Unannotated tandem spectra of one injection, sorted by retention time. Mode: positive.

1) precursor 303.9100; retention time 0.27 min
# Mass;Int.
112.896;100
178.024;28
245.954;23
229.981;16
176.009;9
70.065;8
96.922;7
177.061;6
114.893;5
162.050;4

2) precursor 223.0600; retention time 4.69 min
# Mass;Int.
223.064;100
84.960;75
176.980;42
199.997;41
163.075;29
95.085;21
111.055;20

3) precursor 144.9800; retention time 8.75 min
# Mass;Int.
121.966;100
62.930;19
103.956;10
144.982;6

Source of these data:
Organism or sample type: Homo sapiens
MS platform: Q Exactive
Preparation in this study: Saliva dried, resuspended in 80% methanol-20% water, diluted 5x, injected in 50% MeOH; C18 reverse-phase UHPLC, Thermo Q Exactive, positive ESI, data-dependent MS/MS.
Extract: 80% methanol
Material: saliva
Time: waking
Title: SEED - Saliva Dataset
